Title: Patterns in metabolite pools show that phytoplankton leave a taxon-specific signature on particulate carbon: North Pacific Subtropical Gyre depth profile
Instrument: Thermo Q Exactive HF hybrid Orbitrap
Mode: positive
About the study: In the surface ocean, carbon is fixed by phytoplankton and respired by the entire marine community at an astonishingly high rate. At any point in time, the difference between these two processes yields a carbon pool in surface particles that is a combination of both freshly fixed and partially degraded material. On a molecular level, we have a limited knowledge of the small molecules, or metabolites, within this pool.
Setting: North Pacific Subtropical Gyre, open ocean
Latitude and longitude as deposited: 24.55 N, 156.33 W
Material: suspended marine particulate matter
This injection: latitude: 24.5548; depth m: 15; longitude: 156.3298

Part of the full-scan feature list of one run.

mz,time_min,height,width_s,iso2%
100.076,0.23,2.2e6,19,13
231.116,0.23,1.3e6,1,-
100.113,0.23,1.1e6,1,-
117.066,0.23,1.0e6,29,-
116.071,0.23,9.7e5,30,-
126.103,0.23,2.3e6,4,-
126.103,0.26,2.5e6,8,17
171.149,0.26,1.7e6,28,-
103.087,0.26,1.3e6,29,-
129.066,0.26,1.3e6,30,-
128.118,0.26,9.6e5,15,-
142.098,0.26,9.1e5,29,-
154.990,0.33,4.1e6,27,-
119.082,0.36,1.0e6,29,-
126.103,0.43,2.2e6,12,-
182.985,0.45,2.8e6,27,-
167.013,0.45,2.3e6,23,-
114.092,0.45,1.9e6,24,-
231.116,0.45,1.1e6,1,-
230.085,0.45,1.1e6,1,-
139.018,0.48,1.2e6,22,-
102.034,0.49,3.3e6,23,-
97.992,0.50,9.9e5,26,-
265.016,0.58,1.4e7,2,23
154.514,0.58,6.5e6,1,-
242.000,0.58,5.3e6,2,26
212.002,0.58,3.1e6,2,-
199.496,0.58,2.0e6,2,-
267.994,0.58,1.4e6,1,-
327.962,0.58,1.3e6,2,-
328.961,0.58,1.2e6,1,-
190.490,0.58,1.2e6,2,-
231.517,0.58,1.2e6,2,-
328.463,0.58,1.1e6,2,-
388.930,0.58,1.1e6,2,-
223.989,0.58,9.6e5,2,-
387.931,0.58,8.8e5,2,-
128.019,0.59,6.5e7,3,13
169.046,0.59,9.5e6,3,12
211.004,0.59,8.9e6,2,-
146.030,0.59,5.4e6,3,-
259.464,0.59,4.2e6,2,-
260.463,0.59,2.5e6,2,-
351.454,0.59,2.0e6,2,-
273.462,0.59,1.6e6,2,-
352.452,0.59,1.4e6,2,-
170.047,0.59,1.2e6,3,-
311.617,0.59,1.2e6,1,-
279.978,0.59,1.1e6,2,-
105.004,0.59,9.2e5,3,-
388.431,0.59,9.1e5,1,-
311.285,0.59,9.1e5,2,-
148.027,0.59,8.9e5,3,-
310.951,0.59,8.6e5,2,-
151.035,0.59,3.9e8,3,14
152.036,0.59,4.7e7,3,6
110.009,0.59,2.5e7,3,11
152.038,0.59,2.0e7,3,14
118.035,0.59,9.6e6,3,17
129.020,0.59,7.4e6,3,-
114.559,0.59,4.1e6,3,-
270.972,0.59,3.3e6,3,-
218.993,0.59,2.4e6,2,-
323.091,0.59,2.1e6,3,-
103.051,0.59,2.0e6,3,-
143.504,0.59,1.8e6,3,-
105.493,0.59,1.2e6,2,-
291.485,0.59,1.0e6,2,-
267.453,0.59,9.8e5,2,-
197.041,0.59,9.5e5,3,-
338.929,0.59,9.5e5,2,-
238.484,0.59,9.2e5,3,-
272.970,0.59,9.2e5,2,-
359.443,0.59,9.1e5,2,-
289.983,0.59,8.7e5,3,-
123.041,0.60,4.7e8,2,15
94.046,0.60,3.0e8,2,-
164.067,0.60,1.2e8,2,15
124.041,0.60,6.2e7,2,4
95.044,0.60,5.2e7,2,-
94.546,0.60,4.2e7,2,-
180.073,0.60,3.1e7,2,-
192.062,0.60,2.6e7,3,14
94.547,0.60,2.6e7,2,-
155.012,0.60,2.1e7,2,-
165.068,0.60,1.5e7,2,7
181.072,0.60,4.8e6,2,-
95.546,0.60,4.7e6,2,-
234.495,0.60,4.6e6,2,-
316.978,0.60,3.2e6,3,31
193.063,0.60,2.8e6,3,-
296.953,0.60,2.7e6,2,-
111.010,0.60,2.6e6,3,-
257.498,0.60,2.5e6,2,-
314.977,0.60,2.4e6,2,-
318.465,0.60,2.2e6,2,-
155.513,0.60,1.9e6,2,-
295.462,0.60,1.8e6,2,-
203.998,0.60,1.8e6,3,-
223.986,0.60,1.8e6,2,-
197.006,0.60,1.6e6,2,-
176.026,0.60,1.5e6,2,-
101.053,0.60,1.4e6,2,-
156.011,0.60,1.4e6,2,-
378.433,0.60,1.4e6,2,-
431.936,0.60,1.3e6,3,54
436.915,0.60,1.3e6,2,-
299.474,0.60,1.2e6,2,-
246.022,0.60,1.2e6,2,-
281.451,0.60,1.1e6,2,-
278.961,0.60,1.1e6,2,-
245.024,0.60,9.5e5,3,-
134.001,0.60,9.3e5,2,-
198.479,0.60,9.0e5,2,-
264.047,0.60,8.4e5,2,-
102.034,0.60,1.0e8,2,-
141.051,0.60,8.6e7,2,16
154.013,0.60,7.1e7,2,-
174.527,0.60,6.6e7,3,-
100.025,0.60,3.7e7,3,17
162.002,0.60,3.6e7,2,3
139.018,0.60,3.0e7,2,-
167.013,0.60,3.0e7,2,-
97.992,0.60,2.5e7,2,-
175.526,0.60,2.1e7,2,-
202.997,0.60,1.8e7,2,14
122.547,0.60,1.1e7,2,-
244.024,0.60,1.1e7,2,-
142.052,0.60,1.1e7,2,-
125.986,0.60,1.0e7,2,-
236.985,0.60,9.8e6,2,-
262.050,0.60,6.8e6,3,-
242.484,0.60,6.1e6,2,-
188.062,0.60,5.3e6,2,-
101.026,0.60,5.2e6,2,-
143.997,0.60,5.0e6,2,-
221.008,0.60,4.4e6,2,12
222.987,0.60,3.9e6,2,-
177.016,0.60,3.5e6,3,-
168.565,0.60,3.5e6,3,-
141.489,0.60,3.3e6,2,-
162.503,0.60,3.1e6,2,-
294.464,0.60,2.9e6,2,-
317.466,0.60,2.8e6,2,-
245.972,0.60,2.8e6,2,-
243.483,0.60,2.5e6,2,-
126.006,0.60,2.3e6,2,-
159.560,0.60,2.2e6,2,-
297.951,0.60,2.2e6,2,-
235.494,0.60,2.1e6,2,-
208.040,0.60,2.1e6,2,-
326.454,0.60,2.0e6,2,-
286.950,0.60,2.0e6,2,-
332.272,0.60,2.0e6,2,-
185.005,0.60,1.9e6,2,-
252.962,0.60,1.8e6,2,-
331.938,0.60,1.8e6,2,-
377.435,0.60,1.7e6,2,-
138.028,0.60,1.7e6,2,-
143.006,0.60,1.6e6,3,-
315.975,0.60,1.5e6,2,-
176.524,0.60,1.4e6,2,-
196.039,0.60,1.4e6,2,-
225.477,0.60,1.4e6,2,-
303.451,0.60,1.4e6,2,-
322.966,0.60,1.4e6,2,-
183.017,0.60,1.4e6,2,-
332.955,0.60,1.3e6,3,-
162.504,0.60,1.3e6,2,-
303.469,0.60,1.3e6,2,-
311.999,0.60,1.1e6,2,-
290.980,0.60,1.1e6,2,-
255.008,0.60,1.1e6,3,-
178.015,0.60,1.0e6,2,-
503.870,0.60,1.0e6,2,-
278.027,0.60,1.0e6,2,-
491.363,0.60,1.0e6,1,-
291.961,0.60,9.4e5,2,-
304.467,0.60,9.4e5,2,-
337.264,0.60,9.0e5,2,-
323.964,0.60,8.8e5,1,-
260.555,0.60,8.7e5,2,-
114.498,0.60,8.5e5,2,-
327.976,0.60,8.4e5,2,-
163.019,0.61,2.6e7,3,-
182.516,0.61,2.5e7,2,-
90.526,0.61,1.0e7,2,-
102.536,0.61,8.4e6,2,-
142.506,0.61,8.3e6,3,-
150.494,0.61,7.5e6,2,-
244.974,0.61,6.9e6,2,-
151.511,0.61,6.2e6,3,-
111.040,0.61,5.4e6,2,-
195.040,0.61,5.0e6,2,-
163.001,0.61,5.0e6,2,-
169.991,0.61,4.3e6,2,-
133.500,0.61,4.2e6,3,-
183.514,0.61,4.1e6,2,-
237.983,0.61,4.0e6,2,-
183.532,0.61,3.9e6,2,-
